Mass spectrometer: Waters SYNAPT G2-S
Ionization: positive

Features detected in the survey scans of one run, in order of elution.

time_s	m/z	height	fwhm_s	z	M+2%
582	325.234	4.5e2	20	-	-
582	350.257	4.4e2	52	-	-
582	235.131	4.3e2	44	-	-
582	151.087	3.9e2	43	-	-
582	149.084	3.6e2	59	-	-
582	139.087	3.6e2	56	-	-
582	429.321	3.3e2	60	-	-
582	304.300	3.2e2	111	-	-
582	118.066	2.9e2	107	-	-
582	457.291	2.8e2	28	-	-
582	137.071	2.2e2	44	-	-
582	745.590	1.9e2	43	-	-
582	167.118	1.9e2	88	-	-
582	245.150	1.8e2	31	-	-
582	397.290	1.8e2	39	-	-
582	451.303	1.6e2	20	-	-
585	166.085	9.7e2	89	-	-
585	236.168	8.1e2	72	-	-
585	481.314	6.1e2	21	-	-
585	455.277	2.7e2	28	-	-
585	262.180	2.5e2	59	-	-
585	156.081	1.8e2	63	-	-
585	132.079	1.6e2	23	-	-
590	123.092	1.0e3	260	-	-
590	137.108	5.9e2	83	-	-
590	130.066	4.2e2	92	-	-
590	164.144	3.4e2	44	-	-
590	617.423	3.3e2	36	-	-
590	373.226	2.8e2	36	-	-
590	299.110	2.8e2	106	-	-
590	349.183	2.1e2	31	-	-
590	177.140	2.1e2	32	-	-
590	605.387	2.1e2	32	-	-
590	164.107	1.9e2	96	-	-
590	232.170	1.9e2	47	-	-
590	345.188	1.8e2	55	-	-
593	243.121	7.7e2	191	-	-
593	350.253	6.3e2	43	-	-
593	201.111	4.1e2	115	-	-
593	399.251	2.8e2	67	-	-
598	257.136	1.2e3	91	-	-
598	215.089	6.5e2	75	-	-
598	329.196	2.5e2	32	-	-
598	151.097	2.4e2	71	-	-
598	385.297	2.2e2	32	-	-
598	271.115	2.2e2	51	-	-
598	217.147	2.1e2	32	-	-
601	249.185	1.2e3	16	-	-
601	161.097	1.1e3	36	-	-
601	317.135	6.8e2	84	-	-
601	189.114	3.9e2	83	-	-
601	323.183	3.0e2	44	-	-
601	331.220	2.5e2	28	-	-
601	277.140	2.4e2	20	-	-
601	134.097	2.2e2	39	-	-
605	125.083	1.5e3	252	-	-
605	293.172	6.4e2	150	-	-
605	218.109	6.0e2	127	-	-
605	199.095	3.7e2	72	-	-
605	171.120	2.9e2	55	-	-
605	226.161	2.8e2	28	-	-
605	130.160	2.7e2	59	-	-
609	363.251	7.3e2	16	-	-
609	341.267	6.5e2	62	-	-
609	385.235	6.3e2	20	-	-
609	259.115	4.3e2	95	-	-
609	577.369	4.0e2	24	-	-
609	180.114	3.3e2	117	-	-
609	291.231	3.0e2	47	-	-
609	135.093	2.8e2	55	-	-
609	605.537	2.7e2	34	-	-
609	309.167	2.6e2	83	-	-
609	139.124	1.7e2	32	-	-
613	471.366	1.7e3	39	-	-
613	383.313	8.9e2	16	-	-
613	284.295	5.3e2	20	-	-
613	339.288	4.4e2	20	-	-
613	287.146	3.3e2	146	-	-
613	308.205	2.7e2	44	-	-
613	167.093	1.9e2	86	-	-
613	175.099	1.8e2	86	-	-
617	105.955	6.1e2	60	-	-
617	139.098	3.1e2	170	-	-
617	221.164	3.1e2	39	-	-
617	430.912	2.2e2	78	-	-
617	265.145	2.2e2	44	-	-
617	579.521	2.1e2	36	-	-
617	178.097	1.4e2	48	-	-
621	165.114	7.3e2	153	-	-
621	377.304	7.1e2	11	-	-
621	349.272	6.9e2	24	-	-
621	831.732	5.4e2	32	-	-
621	335.219	3.1e2	78	-	-
621	493.348	3.1e2	24	-	-
621	192.150	2.9e2	32	-	-
621	302.168	2.3e2	39	-	-
621	126.078	2.2e2	87	-	-
621	172.112	2.1e2	122	-	-
621	257.100	2.0e2	91	-	-
621	275.160	2.0e2	23	-	-
625	236.168	7.7e2	71	-	-
625	845.701	2.8e2	83	-	-
625	180.102	2.7e2	39	-	-
625	153.103	2.5e2	79	-	-
625	629.549	2.4e2	63	-	-
625	219.111	1.8e2	36	-	-
625	152.082	1.4e2	40	-	-
629	343.132	4.6e2	36	-	-
629	361.147	2.8e2	173	-	-
629	321.205	1.8e2	68	-	-
629	351.156	1.8e2	55	-	-
629	192.177	1.7e2	23	-	-
632	249.145	2.9e2	103	-	-
632	174.104	2.1e2	52	-	-
632	182.191	2.0e2	165	-	-
632	206.190	1.9e2	31	-	-
632	106.066	1.6e2	24	-	-
637	277.176	2.9e2	36	-	-
637	302.079	2.5e2	28	-	-
637	137.072	1.7e2	52	-	-
640	311.127	1.1e3	21	-	-
640	227.126	2.9e2	28	-	-
640	269.136	2.9e2	47	-	-
640	293.208	2.8e2	145	-	-
640	760.216	2.5e2	24	-	-
640	133.077	2.5e2	134	-	-
640	252.197	2.4e2	32	-	-
640	202.133	2.2e2	32	-	-
640	168.112	1.8e2	32	-	-
640	371.205	1.8e2	32	-	-
640	327.249	1.4e2	39	-	-
640	132.082	1.4e2	27	-	-
640	321.168	1.4e2	34	-	-
645	245.100	6.8e2	174	-	-
645	553.377	6.6e2	16	-	-
645	179.065	5.9e2	23	-	-
645	830.718	5.9e2	39	-	-
645	605.398	5.2e2	28	-	-
645	759.221	2.9e2	39	-	-
645	181.109	2.4e2	32	-	-
645	274.167	2.4e2	19	-	-
645	163.087	2.4e2	39	-	-
645	152.107	2.0e2	24	-	-
645	221.139	1.5e2	23	-	-
645	319.226	1.4e2	55	-	-
645	242.926	1.3e2	52	-	-
648	317.121	5.2e2	32	-	-
648	274.173	3.5e2	52	-	-
648	231.146	1.4e2	32	-	-
653	265.142	2.7e2	39	-	-
653	221.077	2.0e2	31	-	-
653	179.119	1.8e2	34	-	-
653	263.128	1.4e2	40	-	-
656	251.165	1.7e2	27	-	-
660	582.401	9.0e2	15	-	-
660	273.095	3.5e2	89	-	-
660	582.902	3.1e2	15	-	-
660	164.103	2.6e2	66	-	-
660	192.115	1.9e2	19	-	-
660	206.129	1.4e2	32	-	-
664	442.295	4.5e2	47	-	-
664	144.081	4.0e2	55	-	-
664	289.125	3.2e2	55	-	-
664	165.140	2.9e2	27	-	-
664	313.165	2.4e2	32	-	-
664	675.518	2.0e2	27	-	-
664	191.105	1.9e2	36	-	-
664	263.200	1.8e2	23	-	-
664	204.125	1.7e2	55	-	-
664	277.102	1.2e2	36	-	-
668	301.162	6.5e2	137	-	-
668	325.198	3.8e2	63	-	-
668	134.097	2.3e2	71	-	-
668	329.196	2.1e2	36	-	-
668	395.241	2.0e2	48	-	-
668	308.207	2.0e2	102	-	-
668	295.193	1.8e2	32	-	-
668	126.067	1.7e2	79	-	-
668	175.085	1.3e2	50	-	-
672	192.138	2.5e2	39	-	-
672	214.254	1.6e2	47	-	-
672	368.426	1.5e2	39	-	-
672	293.213	1.0e2	31	-	-
676	771.606	6.0e2	27	1	-
676	291.228	2.0e2	97	-	-
676	294.177	1.4e2	47	-	-
680	245.137	3.5e2	118	-	-
680	279.156	3.3e2	55	-	-
680	181.096	2.7e2	52	-	-
680	139.124	2.4e2	55	-	-
680	369.296	2.0e2	70	-	-
680	661.500	1.8e2	36	-	-
680	180.081	1.7e2	107	-	-
680	232.144	1.3e2	40	-	-
684	299.110	3.1e2	27	-	-
684	745.586	3.0e2	58	-	-
684	305.155	2.7e2	27	-	-
684	179.118	2.4e2	39	-	-
684	166.108	2.2e2	74	-	-
684	152.082	2.1e2	82	-	-
684	280.098	2.1e2	123	-	-
684	148.112	1.4e2	66	-	-
684	136.049	1.2e2	31	-	-
687	247.169	3.9e2	39	-	-
687	337.235	3.6e2	90	-	-
687	191.131	3.4e2	24	-	-
687	165.103	3.2e2	34	-	-
687	327.250	2.3e2	23	-	-
687	188.119	2.0e2	19	-	-
687	269.210	2.0e2	47	-	-
687	291.195	1.9e2	55	-	-
687	172.153	1.8e2	79	-	-
687	235.166	1.6e2	115	-	-
692	326.378	2.7e2	66	-	-
692	295.151	2.5e2	74	-	-
692	361.244	2.2e2	40	-	-
692	147.092	2.1e2	102	-	-
692	190.133	1.9e2	99	-	-
692	241.106	1.8e2	36	-	-
692	272.193	1.8e2	44	-	-
695	661.462	5.6e2	19	1	-
695	178.159	2.7e2	58	-	-
695	156.081	1.7e2	74	-	-
700	661.468	4.7e2	24	-	-
700	771.617	3.1e2	44	-	-
700	175.125	2.5e2	63	-	-
700	349.183	2.3e2	55	-	-
700	216.131	2.2e2	32	-	-
700	329.209	1.9e2	74	-	-
700	180.100	1.6e2	52	-	-
700	758.223	1.5e2	39	-	-
700	215.156	1.5e2	36	-	-
700	362.925	1.0e2	24	-	-
703	164.144	3.9e2	27	-	-
703	167.118	2.6e2	82	-	-
703	304.299	2.1e2	62	-	-
703	281.137	2.1e2	149	-	-
703	181.107	1.9e2	32	-	-
703	746.593	1.7e2	58	-	-
703	701.531	1.0e2	44	-	-
708	357.147	1.5e3	27	1	-
708	176.119	4.5e2	19	-	-
708	207.112	4.2e2	44	-	-
708	161.108	3.0e2	47	-	-
708	201.112	3.0e2	47	-	-
708	155.154	2.8e2	115	-	-
708	121.042	2.6e2	19	-	-
708	283.224	2.4e2	23	-	-
708	425.134	2.2e2	27	-	-
708	179.131	2.1e2	19	-	-
708	325.162	2.0e2	44	-	-
708	687.482	1.4e2	39	-	-
708	171.120	1.3e2	32	-	-
708	172.100	1.2e2	16	-	-
711	125.091	5.5e2	99	-	-
711	824.768	4.3e2	44	-	-
711	302.145	2.4e2	27	-	-
711	312.259	2.0e2	27	-	-
711	229.102	2.0e2	42	-	-
711	163.087	2.0e2	52	-	-
711	122.071	1.8e2	39	-	-
711	152.107	1.8e2	62	-	-
711	140.082	1.7e2	44	-	-
711	302.079	1.5e2	19	-	-
715	469.327	4.6e2	19	-	-
715	332.331	4.6e2	110	-	-
715	150.128	4.2e2	58	-	-
715	279.160	2.6e2	36	-	-
715	343.172	2.5e2	39	-	-
715	200.238	2.3e2	99	-	-
715	228.232	2.3e2	44	-	-
715	405.173	2.3e2	27	-	-
715	149.059	9.7e1	40	-	-
719	831.717	1.1e2	34	-	-
723	138.104	5.6e2	34	-	-
723	163.098	5.6e2	71	-	-
723	235.131	4.0e2	16	-	-
723	221.163	2.7e2	71	-	-
723	825.781	2.4e2	36	-	-
723	231.145	2.3e2	24	-	-
723	126.085	2.3e2	32	-	-
723	188.119	2.2e2	34	-	-
723	180.069	2.2e2	36	-	-
723	150.068	2.1e2	19	-	-
723	394.298	1.7e2	27	-	-
723	262.133	1.4e2	32	-	-
723	305.208	1.2e2	27	-	-
723	299.145	1.2e2	34	-	-
723	235.094	1.1e2	31	-	-
727	125.073	3.5e2	47	-	-
727	258.279	3.1e2	21	-	-
727	323.183	2.0e2	78	-	-
727	226.216	1.8e2	36	-	-
727	159.100	1.6e2	79	-	-
727	217.119	1.4e2	55	-	-
731	107.061	3.4e2	55	-	-
731	280.194	2.0e2	42	-	-
731	262.181	2.0e2	94	-	-
731	252.196	1.6e2	34	-	-
731	306.247	1.5e2	42	-	-
731	134.097	1.5e2	39	-	-
731	190.109	1.4e2	21	-	-
735	138.055	3.1e2	83	-	-
735	160.088	2.5e2	74	-	-
739	307.188	4.5e2	70	-	-
739	121.040	3.6e2	83	-	-
739	399.250	2.8e2	82	-	-
739	277.178	2.6e2	121	-	-
739	163.124	2.4e2	133	-	-
739	217.146	1.5e2	23	-	-
739	237.110	1.3e2	23	-	-
739	177.102	9.9e1	44	-	-
742	261.128	5.3e2	39	-	-
742	824.767	5.1e2	23	-	-
742	164.118	3.7e2	27	-	-
742	249.182	3.3e2	11	-	-
742	329.157	3.0e2	62	-	-
742	258.139	2.9e2	16	-	-
742	201.109	2.7e2	47	-	-
742	237.170	2.4e2	74	-	-
742	139.124	2.0e2	63	-	-
742	698.483	1.9e2	16	-	-
742	629.544	1.8e2	19	-	-
742	141.066	1.2e2	36	-	-
747	313.161	4.1e2	32	-	-
747	165.139	3.5e2	34	-	-
747	329.193	3.4e2	99	-	-
747	349.181	2.2e2	36	-	-
747	267.120	1.6e2	27	-	-
747	204.150	1.6e2	27	-	-
747	181.108	1.4e2	19	-	-
747	299.149	1.0e2	31	-	-
750	354.283	5.1e2	27	-	-
750	109.077	4.6e2	44	-	-
750	166.111	2.2e2	27	-	-
750	232.168	2.0e2	44	-	-
750	208.133	1.9e2	19	-	-
750	363.251	1.7e2	48	-	-
750	172.112	1.7e2	83	-	-
750	277.142	1.6e2	31	-	-
750	276.197	1.6e2	31	-	-
750	323.146	1.5e2	31	-	-
750	287.142	1.4e2	32	-	-
750	284.333	1.2e2	23	-	-
755	355.284	4.5e2	86	1	-
755	250.177	3.3e2	44	-	-
755	373.220	3.1e2	39	-	-
755	178.135	2.8e2	63	-	-
755	299.108	2.6e2	52	-	-
755	120.081	2.4e2	121	-	-
755	831.742	2.1e2	90	-	-
755	703.545	2.0e2	82	-	-
755	218.155	1.8e2	27	-	-
755	203.129	1.6e2	44	-	-
755	577.371	1.6e2	27	-	-
755	248.236	1.2e2	32	-	-
755	257.103	1.1e2	24	-	-
758	684.201	2.1e3	19	-	-
758	685.202	1.7e3	19	1	43
758	366.139	3.3e2	40	-	-
758	325.271	3.0e2	78	-	-
758	164.106	2.6e2	32	-	-
758	368.426	2.0e2	71	-	-
758	727.504	1.9e2	55	-	-
758	675.519	1.9e2	39	-	-
758	267.160	1.8e2	47	-	-
758	233.153	1.6e2	21	-	-
758	377.208	1.4e2	47	-	-
758	154.099	1.3e2	27	-	-
763	293.173	5.5e2	24	-	-
763	271.114	3.0e2	19	-	-
763	756.387	2.6e2	24	-	-
763	269.137	2.2e2	36	-	-
763	163.088	1.9e2	32	-	-
763	221.074	1.8e2	39	-	-
763	321.170	1.7e2	23	-	-
763	275.111	1.4e2	36	-	-
766	578.521	1.5e3	83	-	-
766	467.205	9.1e2	19	-	-
766	689.493	4.5e2	16	-	-
766	103.076	2.8e2	58	-	-
766	118.066	2.7e2	39	-	-
766	295.188	2.6e2	42	-	-
766	304.302	2.0e2	27	-	-
766	253.140	1.9e2	39	-	-
766	263.161	1.8e2	52	-	-
766	233.083	1.6e2	27	-	-
766	329.227	1.6e2	23	-	-
766	166.124	1.6e2	44	-	-
770	283.224	1.8e2	52	-	-
770	211.094	1.5e2	36	-	-
770	149.023	1.4e2	36	-	-
770	605.389	1.2e2	32	-	-
774	685.436	2.4e3	24	-	-
774	663.453	1.8e3	24	-	-
774	311.258	5.5e2	27	-	-
774	150.103	4.7e2	27	-	-
774	354.286	4.0e2	39	-	-
774	375.212	1.8e2	39	-	-
774	122.072	1.6e2	55	-	-
